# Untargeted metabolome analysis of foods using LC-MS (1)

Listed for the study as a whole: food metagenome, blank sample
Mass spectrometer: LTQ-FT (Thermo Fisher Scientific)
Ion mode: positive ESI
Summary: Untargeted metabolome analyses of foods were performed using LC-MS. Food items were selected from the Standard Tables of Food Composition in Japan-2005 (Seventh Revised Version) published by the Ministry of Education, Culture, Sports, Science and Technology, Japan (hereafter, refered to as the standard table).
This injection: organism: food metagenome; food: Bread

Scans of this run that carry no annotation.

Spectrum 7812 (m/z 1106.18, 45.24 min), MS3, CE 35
vs (> 60 %): 1032.5681
s (25–60 %): 850.9395; 851.8124; 908.5663; 1014.9233; 1033.7727; 1088.6119
m (5–25 %): 326.7536; 368.2823; 517.2303; 583.5091; 620.4254; 638.5181; 647.3127; 665.8708; 703.3612; 730.4834; 774.4546; 906.6814; 933.5980; 934.6562; 1001.5762; 1015.9185; 1019.1993; 1070.1521; 1073.6127; 1089.7290; 1091.2521

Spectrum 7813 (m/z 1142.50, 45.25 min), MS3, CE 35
vs (> 60 %): 1020.4932; 1021.1554
s (25–60 %): 583.3196; 1124.4763
m (5–25 %): 443.3790; 688.2089; 732.8284; 785.0345; 810.4588; 845.1992; 846.8075; 873.2179; 911.1866; 985.7155; 1003.3970; 1011.5105; 1021.7560; 1045.7487; 1061.1106; 1069.6320; 1094.2261
w (≤ 5 %): 455.4952; 671.6250; 764.9049; 809.3936; 1001.6702; 1088.6814; 1095.2808

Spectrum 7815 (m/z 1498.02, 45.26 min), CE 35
vs (> 60 %): 1063.4532; 1475.9751
s (25–60 %): 1070.2830; 1479.7617
m (5–25 %): 424.3130

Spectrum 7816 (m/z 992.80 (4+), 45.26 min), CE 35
vs (> 60 %): 1105.6980
s (25–60 %): 1142.2283
m (5–25 %): 635.4151; 653.4386; 761.8137; 893.2865; 938.1425; 1032.7538; 1099.8354; 1106.5323; 1191.6898; 1933.6793; 1954.3669
w (≤ 5 %): 636.4138; 794.7144; 842.9059; 933.5214; 1093.9366; 1241.0779; 1339.2389; 1684.8152; 1754.0885; 1811.9313; 1863.6298; 1908.0295; 1944.1702; 1948.8673; 1984.2750

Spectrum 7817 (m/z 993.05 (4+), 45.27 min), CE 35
vs (> 60 %): 1105.7710; 1142.4729; 1893.9940
s (25–60 %): 1838.0046; 1957.7345; 1999.3566
m (5–25 %): 635.3264; 636.4486; 653.3394; 761.8899; 843.1937; 893.4979; 1032.6508; 1106.3774; 1141.8574; 1191.7312; 1684.6832; 1807.3605; 1824.6571; 1880.9003; 1890.6700; 1936.6801; 1969.1926; 1971.5164; 1981.7932; 1995.2478
w (≤ 5 %): 834.4747; 1339.4154

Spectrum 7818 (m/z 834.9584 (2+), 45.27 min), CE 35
vs (> 60 %): 939.6273; 1248.7758
s (25–60 %): 686.3858; 721.1305; 730.2868; 882.6426; 940.6642; 983.4890; 1052.6844; 1139.6332; 1249.7979; 1440.6862; 1441.7703
m (5–25 %): 421.1544; 530.3502; 617.3651; 624.9222; 689.4910; 712.5031; 731.4547; 769.9992; 787.4310; 788.2953; 817.4118; 883.6470; 1053.7384; 1140.6503; 1377.8583

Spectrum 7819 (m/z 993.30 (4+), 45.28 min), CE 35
vs (> 60 %): 1943.2346
s (25–60 %): 1980.3558
m (5–25 %): 893.3734; 1105.8481; 1142.2378; 1937.0487; 1945.0774; 1946.0531; 1961.9520; 1972.6805; 1975.5846; 1981.3674; 1985.9032; 1986.8328; 1992.9901; 1993.6874; 1995.6013
w (≤ 5 %): 975.0979; 1142.9210; 1191.7385; 1228.8037; 1873.4371; 1919.8962; 1940.9520; 1962.9773; 1966.0979; 1992.2264; 1999.6180

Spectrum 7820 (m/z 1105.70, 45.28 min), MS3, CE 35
vs (> 60 %): 320.2006; 1060.5232
s (25–60 %): 1101.7183

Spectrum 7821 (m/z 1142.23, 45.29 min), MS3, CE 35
vs (> 60 %): 1021.2219; 1050.9713; 1096.5916
s (25–60 %): 862.7188; 939.0471; 1097.2360

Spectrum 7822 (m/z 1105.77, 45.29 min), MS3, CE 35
vs (> 60 %): 1021.2802
m (5–25 %): 584.4398

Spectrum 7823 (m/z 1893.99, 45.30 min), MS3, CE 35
vs (> 60 %): 1886.4998; 1891.4366
s (25–60 %): 1850.5504
m (5–25 %): 773.5209; 1774.9745; 1796.2914; 1820.3051; 1833.0164; 1841.7675; 1853.8885; 1855.4738; 1878.7727; 1885.0179; 1888.3627
w (≤ 5 %): 1770.6694; 1784.8500; 1787.3888; 1803.0540; 1808.1196; 1825.8413; 1826.6547; 1834.8857; 1839.6124; 1854.7706; 1870.9772

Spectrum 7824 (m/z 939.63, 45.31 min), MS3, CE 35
vs (> 60 %): 826.6302
s (25–60 %): 921.5476; 922.4404
m (5–25 %): 410.3212; 441.3451; 467.2218; 473.2473; 524.2610; 623.3829; 666.5468; 669.1729; 683.5358; 686.7056; 694.4834; 729.7237; 807.4789; 808.6360; 905.7297; 923.6127
w (≤ 5 %): 462.1831; 530.3836; 579.5887; 640.3077; 651.4962; 678.5346; 764.5640; 809.7368; 825.3854

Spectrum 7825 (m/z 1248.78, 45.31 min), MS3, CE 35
vs (> 60 %): 1135.7544
s (25–60 %): 719.5717; 975.4827; 1232.0061
m (5–25 %): 393.1676; 394.2311; 421.3637; 492.1111; 506.3015; 554.3968; 694.2952; 702.5826; 703.4698; 881.5322; 887.9144; 890.6320; 922.3987; 992.7161; 1003.5166; 1031.5831; 1036.1027; 1118.0948; 1188.7848; 1213.5889; 1214.6442; 1230.9945
w (≤ 5 %): 1020.7312; 1101.7124

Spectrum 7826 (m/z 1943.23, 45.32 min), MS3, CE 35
vs (> 60 %): 1920.6287; 1937.8518
s (25–60 %): 1861.3052; 1871.1707; 1900.4661
m (5–25 %): 1673.4182; 1807.6555; 1859.2717; 1864.3892; 1868.3511; 1872.6453; 1875.9539; 1909.9958; 1911.8918; 1919.3967; 1935.6982
w (≤ 5 %): 1467.6431; 1650.4109; 1720.8096; 1775.9175; 1776.5273; 1781.8127; 1862.9722; 1880.3950; 1916.2629; 1926.1062; 1931.3218; 1934.6025

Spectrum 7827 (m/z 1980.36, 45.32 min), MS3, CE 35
vs (> 60 %): 1905.1824
s (25–60 %): 1815.2478; 1914.9739; 1947.4348
m (5–25 %): 986.8271; 1826.5088; 1853.6333; 1858.7754; 1922.2654; 1935.8206; 1937.1025; 1951.7161; 1961.7664; 1968.3425
w (≤ 5 %): 946.5400; 1020.2990; 1694.9456; 1762.0918; 1886.8486; 1908.9309; 1919.6689; 1926.2981; 1953.4167; 1955.9202; 1969.0676; 1971.5269

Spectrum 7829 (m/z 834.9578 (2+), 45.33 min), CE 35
vs (> 60 %): 686.3730; 939.6063; 1248.7418
s (25–60 %): 421.2077; 689.7170; 730.3633; 882.6677; 940.6987; 983.4748; 1052.6207; 1139.6453; 1249.8806; 1440.6740; 1441.7830
m (5–25 %): 617.4800; 625.1601; 687.4887; 720.8902; 721.5881; 731.4710; 770.0477; 787.3796; 883.6597; 984.5671; 1053.6292; 1140.6229; 1377.8439; 1378.9166

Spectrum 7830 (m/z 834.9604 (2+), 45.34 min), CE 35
vs (> 60 %): 769.8172; 939.4919; 983.4743; 1140.0762
s (25–60 %): 622.9995; 686.5242; 687.6341; 743.2232; 753.4952; 816.3915; 817.5662; 1440.7491
m (5–25 %): 376.3175; 478.5289; 491.6109; 569.3179; 617.1665; 625.0111; 672.4797; 730.4806; 765.5535; 882.7493; 1052.4871; 1055.8848; 1130.7445; 1132.5615; 1197.3048; 1249.8103

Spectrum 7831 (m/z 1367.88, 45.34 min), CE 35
vs (> 60 %): 1349.4576
s (25–60 %): 972.8103; 1180.2905
m (5–25 %): 472.2122; 1140.2821

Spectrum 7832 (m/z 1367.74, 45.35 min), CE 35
vs (> 60 %): 1348.9492
m (5–25 %): 598.3906; 760.4624; 845.7862
w (≤ 5 %): 785.4523

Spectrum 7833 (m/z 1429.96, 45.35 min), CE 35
vs (> 60 %): 798.2300; 1131.5428; 1396.4957
s (25–60 %): 494.0311; 1092.5795; 1193.7772; 1343.1052; 1368.2258; 1412.6744; 1414.0905
m (5–25 %): 839.7788; 858.6258; 1305.6355; 1402.3979; 1411.7262

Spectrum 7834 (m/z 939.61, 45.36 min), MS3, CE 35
vs (> 60 %): 921.5727
s (25–60 %): 826.6818; 922.5491
m (5–25 %): 393.6002; 411.1962; 467.3333; 666.7646; 686.3286; 694.4284; 747.9509; 762.8628; 780.5078; 809.5380
w (≤ 5 %): 363.1237; 408.5124; 439.2964; 450.3076; 555.2620; 577.4822; 637.6032; 676.1106; 695.6539; 709.4720; 712.2837; 791.5695; 827.4796; 880.5303; 905.4172

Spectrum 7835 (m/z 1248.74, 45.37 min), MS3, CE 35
vs (> 60 %): 1135.6377
s (25–60 %): 668.9581; 719.4987; 1003.9137; 1231.1455; 1232.1106
m (5–25 %): 410.2821; 560.5343; 605.5606; 665.7321; 669.6566; 686.3293; 702.2522; 750.6177; 795.4131; 807.5291; 848.4478; 939.9170; 992.7985; 1007.2980; 1018.5332; 1020.8716; 1035.6689; 1134.7141; 1160.9634; 1214.9583
w (≤ 5 %): 682.5213; 716.7194

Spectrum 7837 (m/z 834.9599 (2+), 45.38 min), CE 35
vs (> 60 %): 939.6736
s (25–60 %): 625.0450; 686.4866; 721.0957; 730.4451; 882.6437; 983.5764; 1052.7379; 1248.8140; 1440.7269
m (5–25 %): 421.3217; 530.3759; 617.2374; 723.5413; 769.8299; 787.5770; 817.2547; 908.5828; 1001.0146; 1020.8478; 1131.7358; 1139.5592; 1196.8480; 1305.8617; 1377.7250; 1441.6345
w (≤ 5 %): 695.3901; 1151.9204

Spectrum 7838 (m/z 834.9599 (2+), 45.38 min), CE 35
vs (> 60 %): 939.6389; 1248.7775; 1440.7787
s (25–60 %): 624.9805; 686.5023; 730.4607; 882.6247; 983.4697; 1052.6699; 1139.6765
m (5–25 %): 291.9757; 421.1179; 617.2951; 687.6837; 689.5009; 720.9494; 731.5903; 769.6970; 787.4246; 817.5145; 826.0505; 883.6478; 940.5576; 984.2673; 1053.6176; 1249.8672; 1377.7736; 1441.9244

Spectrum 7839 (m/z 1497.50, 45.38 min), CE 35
vs (> 60 %): 1149.0944
s (25–60 %): 765.3713; 1428.5620; 1461.4429
m (5–25 %): 759.1901; 1470.0541; 1475.1432

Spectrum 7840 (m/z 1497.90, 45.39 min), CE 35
vs (> 60 %): 954.4513; 1392.9119; 1480.7701
m (5–25 %): 1283.7219

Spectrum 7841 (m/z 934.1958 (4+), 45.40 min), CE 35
vs (> 60 %): 1980.4347
s (25–60 %): 1954.3824; 1984.4915
m (5–25 %): 874.3605; 886.7911; 895.0131; 903.0020; 906.9058; 909.3936; 916.6196; 917.5637; 995.0777; 1045.6135; 1857.0427; 1892.8966; 1904.0193; 1919.9384; 1933.4089; 1951.6105; 1953.6464; 1970.9030; 1973.4071; 1978.3861; 1979.6210; 1988.7316; 1994.3019; 1997.9276; 1999.8097

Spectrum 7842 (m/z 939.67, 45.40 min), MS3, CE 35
vs (> 60 %): 827.5246; 922.1964
s (25–60 %): 467.3220; 807.7430; 826.7735
m (5–25 %): 274.2966; 485.4807; 651.5797; 730.0314; 922.8378

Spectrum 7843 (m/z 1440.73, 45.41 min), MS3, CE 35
vs (> 60 %): 1412.7660
m (5–25 %): 1020.7678; 1293.7690
w (≤ 5 %): 630.9467; 992.8435; 1139.5482; 1277.6051; 1395.7197; 1405.6125

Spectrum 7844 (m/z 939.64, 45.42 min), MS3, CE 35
vs (> 60 %): 686.1952; 826.5455
s (25–60 %): 519.2055; 556.5270; 735.5729; 879.4398; 921.7590; 922.4354
m (5–25 %): 362.4801; 410.3657; 507.5189; 565.5748; 566.6602; 578.3946; 613.4096; 623.4177; 632.8057; 651.4907; 652.2153; 666.5641; 669.2595; 694.4648; 695.7211; 711.1638; 808.7154; 809.6326; 895.7452; 905.5350

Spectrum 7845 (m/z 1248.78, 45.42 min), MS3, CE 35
vs (> 60 %): 1136.0381
s (25–60 %): 397.1264; 612.2828; 719.3918; 1003.4626; 1230.6892
m (5–25 %): 523.4103; 691.5868; 776.4548; 1231.5356

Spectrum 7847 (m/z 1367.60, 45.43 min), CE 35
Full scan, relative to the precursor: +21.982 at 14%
vs (> 60 %): 1282.0416
s (25–60 %): 754.5009; 932.1266; 1117.5446; 1333.6489
m (5–25 %): 686.0732; 1349.7742

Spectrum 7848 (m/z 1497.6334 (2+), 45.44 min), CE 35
vs (> 60 %): 1945.6813; 1976.0719
s (25–60 %): 1919.9137; 1932.3490; 1984.8116; 1985.6198
m (5–25 %): 1460.3883; 1861.9357; 1884.0140; 1946.9987; 1952.8323; 1965.5321; 1971.1324; 1981.1788; 1982.0736; 1987.5051; 1989.1707; 1990.1047; 1991.0475; 1999.0775; 1999.8333
w (≤ 5 %): 1684.8717; 1865.9125; 1914.8285; 1935.6295; 1947.8142; 1966.9620; 1972.8914

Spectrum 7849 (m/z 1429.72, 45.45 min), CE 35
vs (> 60 %): 392.0179; 951.3446; 1069.4795; 1279.9766; 1314.7079

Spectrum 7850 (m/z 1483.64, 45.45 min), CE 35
vs (> 60 %): 1104.8083; 1375.2832; 1466.0236
s (25–60 %): 650.4758; 851.5408; 889.6973; 917.7838; 1145.8083; 1353.8197; 1430.7358; 1477.6876
m (5–25 %): 616.6347; 662.4053; 1215.6892; 1370.0669

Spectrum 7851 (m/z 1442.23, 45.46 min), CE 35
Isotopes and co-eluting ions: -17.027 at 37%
vs (> 60 %): 1199.7821
s (25–60 %): 621.7428; 1213.0073; 1327.3196; 1425.2731

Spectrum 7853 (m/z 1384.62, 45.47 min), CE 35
vs (> 60 %): 866.4244; 932.6097; 1117.6865; 1141.0551
s (25–60 %): 1240.8538

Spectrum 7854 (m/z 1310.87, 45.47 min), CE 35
vs (> 60 %): 1085.2892
s (25–60 %): 433.0842; 782.4546; 792.4380; 943.4857; 1046.5127; 1056.3109; 1103.5398; 1141.4886; 1143.8693; 1161.3135; 1177.5916; 1206.8789; 1208.0514; 1274.0261
m (5–25 %): 416.3386; 499.3840; 534.1777; 745.7737; 801.5784; 880.4637; 935.9545; 968.3973; 1028.4276; 1074.5237; 1142.6975; 1200.5093; 1292.4875

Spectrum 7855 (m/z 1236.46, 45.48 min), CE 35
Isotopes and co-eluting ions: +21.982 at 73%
vs (> 60 %): 567.3060; 720.6883; 1094.0305; 1205.5997
s (25–60 %): 551.5399; 624.0685; 636.9840; 650.8660; 687.4613; 695.3274; 696.9526; 723.1034; 754.2965; 830.7392; 845.8821; 1044.6232; 1053.0803; 1085.5330; 1104.8088; 1131.5658; 1168.0225; 1178.3082; 1218.7220
m (5–25 %): 399.3044; 513.5226; 747.5861; 927.6317; 952.8817

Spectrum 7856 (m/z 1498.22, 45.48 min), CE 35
vs (> 60 %): 1005.8234; 1480.2195
s (25–60 %): 1214.7184; 1216.7000; 1289.3816; 1347.4355
m (5–25 %): 1047.4526

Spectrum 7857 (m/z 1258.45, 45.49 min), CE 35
vs (> 60 %): 830.8186; 1141.5833; 1231.1636
s (25–60 %): 537.7252; 938.5560; 957.3688; 963.0582; 1040.5688; 1110.4128; 1207.6720; 1216.2747; 1233.2971; 1235.7451
m (5–25 %): 451.3944; 583.2494; 776.9698; 875.1188; 876.7390; 913.0380; 1029.9225; 1085.3828; 1111.1116; 1116.5527; 1117.3427; 1153.9846; 1189.1010; 1226.4822; 1235.0122

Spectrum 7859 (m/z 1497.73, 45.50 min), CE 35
vs (> 60 %): 1479.9822
s (25–60 %): 993.5969; 1266.6497
m (5–25 %): 944.7495; 1017.0853; 1027.2968; 1271.7542

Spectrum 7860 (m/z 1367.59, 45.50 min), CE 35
vs (> 60 %): 677.2350
s (25–60 %): 541.0801; 920.7578; 1002.9841; 1193.6118; 1278.8506; 1330.3475
m (5–25 %): 546.4004; 681.8726; 735.2565; 752.3417; 1017.0923; 1139.9221; 1320.7363

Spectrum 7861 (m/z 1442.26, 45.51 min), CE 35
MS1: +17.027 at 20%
vs (> 60 %): 1413.5934; 1424.2489
s (25–60 %): 989.8242; 1151.9666

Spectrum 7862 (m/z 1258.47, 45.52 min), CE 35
vs (> 60 %): 957.4932; 1110.9696; 1116.4386; 1145.7585; 1233.3977
s (25–60 %): 546.5656; 631.3593; 715.3314; 830.5637; 859.5430; 953.8685; 1072.9092; 1097.8800; 1100.7632; 1117.0818; 1126.8419; 1160.4088; 1163.4252; 1217.3000; 1234.0399; 1235.1349; 1240.8347
m (5–25 %): 938.3353; 989.3016; 1125.0305; 1155.6675; 1161.1268; 1235.9629

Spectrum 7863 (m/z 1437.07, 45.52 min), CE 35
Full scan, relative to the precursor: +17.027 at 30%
vs (> 60 %): 907.7723; 1355.0732; 1402.1300; 1408.2806
s (25–60 %): 606.5866; 1029.5215; 1045.8016; 1398.7761; 1419.6770

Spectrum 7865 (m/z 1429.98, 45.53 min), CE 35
vs (> 60 %): 687.2986; 1091.7960; 1283.7700
s (25–60 %): 747.3333; 748.1498; 1185.2833; 1412.7692
m (5–25 %): 608.3471; 922.3453; 1286.5596; 1374.2100

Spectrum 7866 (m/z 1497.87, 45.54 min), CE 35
vs (> 60 %): 1008.4576; 1359.8047; 1406.6976
s (25–60 %): 537.0275; 1160.5773; 1218.5005; 1253.5826
m (5–25 %): 1315.9637; 1465.8304; 1479.3094

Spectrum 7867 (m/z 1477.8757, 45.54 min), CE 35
vs (> 60 %): 1378.7280
s (25–60 %): 665.3237; 1039.7036; 1069.0826; 1350.9720; 1363.9788

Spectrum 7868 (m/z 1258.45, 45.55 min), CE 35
vs (> 60 %): 957.4282; 1240.7406
s (25–60 %): 830.6567; 1077.1067; 1224.7927
m (5–25 %): 494.3763; 533.4118; 581.7007; 610.3937; 613.5353; 814.5963; 840.7572; 860.6975; 899.8148; 952.5601; 984.3611; 1011.8169; 1012.8993; 1017.4810; 1023.8009; 1073.4155; 1119.7389; 1126.4015; 1130.7336; 1142.9580; 1235.4523; 1239.6136; 1241.7750

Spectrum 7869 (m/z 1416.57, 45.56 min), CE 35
vs (> 60 %): 922.7316; 1134.7621; 1399.9756
s (25–60 %): 574.7987; 768.7269; 838.7686; 1025.5570; 1188.2710; 1318.6263
